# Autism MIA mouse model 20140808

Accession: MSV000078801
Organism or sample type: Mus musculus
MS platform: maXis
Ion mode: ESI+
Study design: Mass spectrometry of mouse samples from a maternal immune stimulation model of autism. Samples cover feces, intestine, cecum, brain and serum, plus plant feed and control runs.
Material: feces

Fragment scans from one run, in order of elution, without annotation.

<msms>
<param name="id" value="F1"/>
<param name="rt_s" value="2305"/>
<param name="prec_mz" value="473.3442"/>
<mz>109.1016 147.1217 158.0252 161.1349 163.1191 175.1111 183.0751 187.1494 189.1636 201.1640 205.1505 248.1664 271.1408 294.2786 295.9114 312.2589 345.8027 381.3293 397.9112 407.1425 410.8180 413.3764 453.3661 458.3715 470.3327 471.3137 471.3629 473.3391</mz>
<intensity>146 152 179 161 164 161 137 137 242 221 152 149 137 164 146 155 179 137 149 146 137 137 215 137 236 271 164 999</intensity>
</msms>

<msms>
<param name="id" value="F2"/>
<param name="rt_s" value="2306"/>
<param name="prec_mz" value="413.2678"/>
<mz>109.0995 119.0816 147.0686 161.0924 161.1330 163.0849 172.1295 173.1353 175.1506 183.1827 193.1541 195.1100 229.2005 245.1435 291.2302 324.1623 345.2354 345.3027 366.2399 375.0956 395.3371 397.2960 397.3228 406.1962 411.1929 411.2538 411.3080 413.2719</mz>
<intensity>237 213 232 223 232 228 247 252 262 277 252 218 242 223 218 287 450 218 242 242 228 218 223 257 247 311 326 999</intensity>
</msms>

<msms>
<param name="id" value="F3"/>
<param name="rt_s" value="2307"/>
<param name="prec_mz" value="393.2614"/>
<mz>105.0707 121.1045 130.9959 140.0715 149.0397 155.0125 171.1160 183.1072 184.0698 208.0753 229.1431 273.1710 276.1501 294.2953 295.2752 299.2279 323.1818 327.0935 335.1659 351.3375 354.0673 355.2619 361.2347 374.2215 390.3311 391.2424 391.2883 391.3264</mz>
<intensity>730 666 761 666 809 730 793 666 666 936 761 682 746 730 999 698 666 809 904 809 666 666 730 682 730 999 730 761</intensity>
</msms>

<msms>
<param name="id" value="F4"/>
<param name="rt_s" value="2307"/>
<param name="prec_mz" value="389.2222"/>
<mz>120.0033 145.0978 147.0613 149.0379 155.0149 191.1803 202.1153 232.1296 235.1721 254.2486 263.2425 265.2044 267.2711 278.2125 294.2613 303.9831 309.2476 328.2381 339.2545 339.2821 358.2967 359.2684 369.2759 373.2259 373.3105 387.2378 387.2994 389.2203</mz>
<intensity>525 640 564 602 730 615 640 525 768 576 538 615 551 666 717 551 551 564 627 615 576 576 615 627 525 999 627 961</intensity>
</msms>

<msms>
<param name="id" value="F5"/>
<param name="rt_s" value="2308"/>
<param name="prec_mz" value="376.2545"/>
<mz>81.0048 123.0391 130.9937 138.0596 160.1090 163.1095 171.1030 174.1256 185.1389 188.1161 189.1101 191.1060 238.2067 243.0990 249.1141 250.1310 277.2118 300.2366 307.0729 330.2333 331.1156 338.2125 343.2594 344.0187 355.7531 359.2956 371.3307 374.1944</mz>
<intensity>321 456 308 505 543 543 432 505 444 395 505 592 481 382 604 505 641 666 543 604 678 358 308 579 690 999 407 530</intensity>
</msms>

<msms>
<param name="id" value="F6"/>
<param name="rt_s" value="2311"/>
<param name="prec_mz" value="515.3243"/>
<mz>108.0820 169.2044 171.0849 202.1295 224.1143 230.1586 233.1761 251.1699 388.2048 393.3271 403.2578 429.2984 430.2094 443.2866 445.3235 453.4081 453.7850 473.2800 495.3378 498.3428 499.2976 500.2974 501.3108 512.4291 512.8344 513.3479 513.4386 515.3203</mz>
<intensity>185 180 177 173 185 205 185 180 501 197 169 185 189 197 193 177 189 177 173 180 189 999 425 173 217 505 185 389</intensity>
</msms>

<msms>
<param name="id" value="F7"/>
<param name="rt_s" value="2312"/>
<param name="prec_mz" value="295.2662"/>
<mz>98.0639 109.0994 122.1124 137.0661 151.1061 158.9639 167.9420 169.1165 169.1605 177.0609 203.1486 211.1703 226.1521 226.1879 235.9901 240.2429 251.2740 252.2317 253.2447 261.2205 264.2340 273.1843 280.1563 283.2132 288.7379 293.2155 293.2551 295.2622</mz>
<intensity>171 219 258 175 219 205 205 244 200 180 234 200 171 200 239 171 249 453 234 171 244 185 239 249 175 175 999 663</intensity>
</msms>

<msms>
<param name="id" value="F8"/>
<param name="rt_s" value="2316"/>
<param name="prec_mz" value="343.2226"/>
<mz>84.0539 94.0379 111.1149 139.1130 164.1550 185.9624 203.1825 279.0922 285.1842 291.2639 293.1640 300.1643 309.2616 314.2400 322.2960 327.2087 327.2914 328.1193 339.8088 341.2063 341.2637 343.2195</mz>
<intensity>75 111 89 115 67 75 83 97 57 65 126 30 67 73 59 65 65 67 20 67 146 999</intensity>
</msms>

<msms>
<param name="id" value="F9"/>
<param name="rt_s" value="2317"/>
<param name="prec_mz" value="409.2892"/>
<mz>96.0910 109.0964 119.0902 137.1336 162.1333 174.9373 205.1971 208.1012 212.9626 239.1745 259.2381 264.0917 265.2919 268.1594 268.1822 284.0704 292.2387 307.2333 310.1364 325.1617 338.1687 343.2233 344.2279 350.2390 353.7083 407.2305 407.2852 409.2843</mz>
<intensity>174 230 226 166 170 186 170 170 170 190 182 182 210 178 170 202 186 210 190 210 198 999 285 206 246 297 317 254</intensity>
</msms>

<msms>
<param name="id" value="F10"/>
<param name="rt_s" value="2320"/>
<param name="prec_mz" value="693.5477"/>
<mz>184.0729 241.1684 311.2936 326.2912 343.2148 357.2739 359.2913 360.2568 362.2826 371.2433 393.3029 395.2881 413.2800 415.2834 468.2410 483.1857 485.2944 516.5143 549.5924 552.5368 553.5400 569.4498 600.5056 652.4949 691.4569 691.4912 691.5378 693.5508</mz>
<intensity>488 520 952 607 416 711 432 408 472 432 472 456 432 408 432 424 424 408 495 976 759 432 488 416 560 711 512 999</intensity>
</msms>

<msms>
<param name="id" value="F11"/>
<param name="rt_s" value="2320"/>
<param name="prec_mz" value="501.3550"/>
<mz>89.9549 110.1007 131.0712 163.1071 167.0696 177.1563 180.8408 187.1140 238.3021 247.1306 247.2119 266.1543 275.1152 281.1690 301.2507 302.2074 310.2977 321.2352 364.2761 432.3404 440.6823 444.2525 463.0962 471.3355 484.2922 499.2368 499.3237 501.3559</mz>
<intensity>109 102 119 109 104 104 114 141 112 117 107 131 129 124 119 112 104 107 104 136 109 112 107 112 117 121 781 999</intensity>
</msms>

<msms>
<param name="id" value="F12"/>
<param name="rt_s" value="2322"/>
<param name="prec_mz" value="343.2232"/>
<mz>172.0590 184.0718 235.0624 254.0775 278.2391 281.2623 292.0892 299.2728 306.2547 308.2624 313.1025 323.1926 325.2012 328.1338 339.6879 341.1995 341.2642 341.2989</mz>
<intensity>172 154 176 158 149 145 81 136 104 122 95 127 127 50 108 185 999 488</intensity>
</msms>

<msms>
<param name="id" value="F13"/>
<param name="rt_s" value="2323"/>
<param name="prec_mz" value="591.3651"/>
<mz>126.0482 157.1016 192.1300 195.0571 202.1186 216.1432 235.1447 282.2736 293.1674 295.1455 301.1622 307.2299 321.2460 344.1664 379.3745 449.3441 549.3312 563.3450 574.4337 575.4286 576.5751 578.3049 586.5058 589.3882 589.3951 589.4452 589.5436 591.3651</mz>
<intensity>161 236 180 191 172 198 165 165 210 180 213 254 202 176 172 168 172 165 763 359 307 176 180 254 243 318 206 999</intensity>
</msms>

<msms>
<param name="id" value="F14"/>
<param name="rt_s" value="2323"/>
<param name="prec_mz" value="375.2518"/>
<mz>60.0585 131.0870 153.1219 177.0995 219.1529 255.1817 257.1740 260.0744 281.1256 289.2551 331.2243 333.1197 333.2576 334.2493 343.2668 358.2561 360.2567 370.1439 372.2608 373.2318 373.2809 373.3106 375.2484</mz>
<intensity>364 266 260 260 289 208 173 271 202 248 254 202 139 173 115 243 243 150 583 318 248 231 999</intensity>
</msms>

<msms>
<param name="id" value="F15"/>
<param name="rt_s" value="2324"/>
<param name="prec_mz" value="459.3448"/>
<mz>65.9955 107.0858 123.9318 136.1642 146.0598 147.1215 155.0892 161.1397 165.0912 175.1425 185.1280 202.1209 214.1481 219.1763 300.2744 337.3025 343.2629 359.2570 359.2834 372.8802 375.1875 439.2888 442.2988 443.1816 456.3369 457.2288 457.2718 457.3221</mz>
<intensity>368 323 323 293 315 308 338 323 383 315 300 293 300 383 308 293 391 375 345 383 300 300 323 345 465 578 391 999</intensity>
</msms>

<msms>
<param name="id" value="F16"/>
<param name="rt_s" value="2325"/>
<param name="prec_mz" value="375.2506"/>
<mz>107.0818 109.1161 141.0807 152.1566 167.0697 171.1136 174.0969 180.1729 198.1241 230.1829 250.1029 269.1146 275.1830 277.2518 279.0957 283.2535 331.2101 333.2324 341.3467 342.2327 356.3050 357.2327 359.3140 361.2805 372.2282 373.2326 373.2917 375.2524</mz>
<intensity>410 273 401 256 367 239 324 256 393 376 299 452 282 239 273 290 444 350 384 350 307 341 282 265 273 401 239 999</intensity>
</msms>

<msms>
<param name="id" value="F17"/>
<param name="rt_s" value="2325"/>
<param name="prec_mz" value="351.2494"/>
<mz>120.0797 121.9279 143.0787 166.1893 184.0751 193.0850 215.1826 226.1791 232.8666 264.2600 275.1270 284.1947 288.2281 291.1861 291.2370 304.2650 311.1846 319.0453 325.9728 331.2969 333.2143 334.7151 343.7831 348.2846 349.1814 349.2370 349.2800 351.2513</mz>
<intensity>327 151 260 103 297 194 242 224 176 157 224 139 230 212 182 436 230 206 254 194 218 163 236 109 242 848 218 999</intensity>
</msms>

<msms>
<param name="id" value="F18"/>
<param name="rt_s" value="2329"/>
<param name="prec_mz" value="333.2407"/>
<mz>72.9476 92.0603 96.8937 106.0839 134.0425 134.8517 134.9210 173.2031 175.1503 191.1774 197.9754 198.9727 217.0882 238.1452 240.2641 246.0311 256.1543 262.1948 272.2711 283.0957 290.1956 308.1014 330.1536 330.8187 331.1443 331.2217 331.3072 333.2422</mz>
<intensity>116 98 21 133 91 60 46 137 144 140 137 91 144 126 137 109 116 112 154 60 140 39 109 126 109 270 109 999</intensity>
</msms>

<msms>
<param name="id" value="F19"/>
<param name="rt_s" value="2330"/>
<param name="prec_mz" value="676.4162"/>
<mz>95.0878 149.1325 215.0131 217.0179 217.1175 249.1138 269.1401 313.2723 324.1403 351.2235 354.1905 357.2867 368.1835 376.2603 379.4670 395.2811 398.4739 438.8219 464.2944 538.5083 672.4301 673.5119 673.9393 674.4037 674.4654 674.4960 674.5812 676.4156</mz>
<intensity>122 124 132 130 122 211 159 130 122 151 122 286 122 124 151 127 140 122 130 367 208 456 135 197 173 275 132 999</intensity>
</msms>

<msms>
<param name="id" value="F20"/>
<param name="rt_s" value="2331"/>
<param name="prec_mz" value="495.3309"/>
<mz>115.0433 218.1530 255.1496 255.1718 264.2724 274.1839 338.2012 341.1385 353.7939 358.2022 365.0843 373.2102 411.4865 425.2671 426.2685 430.3273 433.1711 453.3572 464.4786 471.3865 473.3745 479.3549 484.3045 484.3570 493.3374 493.3765 493.5022 495.3291</mz>
<intensity>280 267 312 299 248 280 267 274 248 318 261 331 255 859 700 261 248 248 305 465 255 299 267 280 286 407 261 999</intensity>
</msms>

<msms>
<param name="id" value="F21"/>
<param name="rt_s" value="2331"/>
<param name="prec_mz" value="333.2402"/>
<mz>91.0481 107.0631 149.1033 189.1646 193.1868 203.1143 203.7751 208.1153 230.9222 233.1970 240.2641 242.8910 281.8625 298.2482 308.2236 315.1744 315.2450 317.2500 322.0636 331.2205 333.2409</mz>
<intensity>215 329 234 221 164 278 228 234 278 247 228 183 240 196 139 164 190 101 202 506 999</intensity>
</msms>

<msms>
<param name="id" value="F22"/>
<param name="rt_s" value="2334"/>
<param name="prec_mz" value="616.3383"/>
<mz>135.0022 192.9774 195.0991 202.0931 280.1932 287.1591 290.1794 297.0948 301.1819 315.1682 317.1800 321.2426 327.0905 347.2169 415.1866 429.3567 469.3436 479.1907 479.2343 479.3954 481.1995 553.0620 570.3096 613.3765 613.4760 613.7938 614.4722 616.3350</mz>
<intensity>196 204 207 173 169 196 169 238 211 292 307 288 165 169 181 204 192 169 169 196 188 181 169 242 361 227 434 999</intensity>
</msms>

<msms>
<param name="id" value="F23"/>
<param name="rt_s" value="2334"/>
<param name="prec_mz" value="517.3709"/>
<mz>101.0979 109.0705 129.9944 137.0612 167.0724 188.0564 195.0907 201.0457 201.1613 328.2361 347.3466 389.3058 389.3398 390.2969 421.1517 448.3757 455.3245 477.3604 478.3467 479.3039 479.3518 479.4258 500.2718 501.3754 501.5402 502.5025 515.3461 517.3760</mz>
<intensity>197 151 191 188 148 126 142 139 130 139 160 154 157 130 139 126 126 327 163 133 151 136 130 145 133 126 287 999</intensity>
</msms>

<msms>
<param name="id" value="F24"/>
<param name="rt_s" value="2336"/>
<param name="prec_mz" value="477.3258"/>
<mz>109.0683 121.0117 165.0910 171.0823 174.0077 187.0460 232.1449 264.1662 268.1856 270.9934 271.8877 285.1407 308.3079 406.2282 417.2876 417.3648 429.0349 437.2786 459.2701 462.2408 465.2173 466.2865 472.3160 474.8127 475.2224 475.3104 475.4032 477.3227</mz>
<intensity>338 263 331 324 324 364 257 263 385 277 310 277 317 297 351 283 364 277 310 331 500 304 277 385 270 999 270 763</intensity>
</msms>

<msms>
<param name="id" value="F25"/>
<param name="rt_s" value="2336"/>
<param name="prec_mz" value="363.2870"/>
<mz>91.9746 117.0635 143.0239 170.0825 178.1554 226.9632 230.1889 269.0101 288.1774 302.2039 321.2423 330.8590 336.2920 344.2513 345.2297 347.2722 360.2740 360.3068 361.1367 361.2402 361.2580 363.2839</mz>
<intensity>287 248 287 182 304 182 110 149 116 215 182 33 193 149 210 315 215 155 210 215 215 999</intensity>
</msms>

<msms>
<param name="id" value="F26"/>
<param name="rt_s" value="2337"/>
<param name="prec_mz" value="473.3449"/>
<mz>135.1106 149.1083 161.1296 188.0833 206.1123 212.9828 232.1235 241.1496 243.1609 256.8041 257.1324 259.0939 268.1365 277.1058 317.8881 333.2610 358.2012 374.9372 397.2287 418.1284 453.3655 456.2745 457.2863 470.9446 471.2644 471.3105 471.3184 471.3663</mz>
<intensity>282 262 615 384 282 307 288 275 301 307 390 288 307 339 282 333 314 333 275 333 333 422 685 333 999 397 320 544</intensity>
</msms>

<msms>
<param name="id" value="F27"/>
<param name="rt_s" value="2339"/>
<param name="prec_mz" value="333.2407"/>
<mz>72.8764 92.0662 103.0565 119.0794 124.0891 167.8493 177.0424 202.1692 204.1105 205.1203 208.7759 231.1976 240.2737 242.8976 251.1164 261.2655 290.0471 302.2247 331.1669 331.2265 331.2663 333.2405</mz>
<intensity>31 35 38 44 39 28 34 38 34 24 38 33 42 38 24 34 25 34 22 118 36 999</intensity>
</msms>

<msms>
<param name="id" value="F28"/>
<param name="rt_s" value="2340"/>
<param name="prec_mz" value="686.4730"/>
<mz>108.0882 120.9593 125.1301 150.1714 158.8937 164.0063 175.1190 184.0791 184.1258 209.1208 215.1825 221.2125 261.1852 283.2668 321.1976 357.2814 419.2339 427.2534 437.2469 477.3638 518.2149 523.4756 547.4547 671.4854 682.3859 683.4359 684.4304 686.4725</mz>
<intensity>369 302 295 295 362 315 309 335 309 416 335 302 315 322 302 322 309 315 295 342 329 724 570 355 295 784 496 999</intensity>
</msms>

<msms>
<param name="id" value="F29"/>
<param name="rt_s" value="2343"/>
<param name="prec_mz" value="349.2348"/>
<mz>58.9817 101.9594 145.1076 147.0832 173.1276 184.0710 189.1678 214.9640 264.2610 275.1567 280.2697 289.8949 290.1454 290.2742 291.1596 300.2267 304.2540 308.1126 308.3185 317.6546 331.1993 333.2543 335.2938 346.7538 347.1971 347.2835 347.3354 349.2354</mz>
<intensity>36 185 144 209 269 401 66 281 239 174 263 347 197 293 281 120 96 341 161 197 221 168 185 287 239 227 251 999</intensity>
</msms>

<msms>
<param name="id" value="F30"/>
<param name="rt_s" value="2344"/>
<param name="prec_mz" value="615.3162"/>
<mz>105.0706 140.1515 148.0727 161.1297 161.1574 202.0853 266.1833 307.1914 310.1084 311.1306 315.1635 327.1762 339.0871 415.8060 584.3502 584.4416 597.3956 599.3689 611.4550 611.5189 612.3033 612.3426 612.4769 613.0442 613.3058 613.4030 613.4755 615.3089</mz>
<intensity>293 270 517 373 293 436 281 327 299 344 396 999 258 327 270 276 276 270 281 258 344 304 385 390 316 293 327 896</intensity>
</msms>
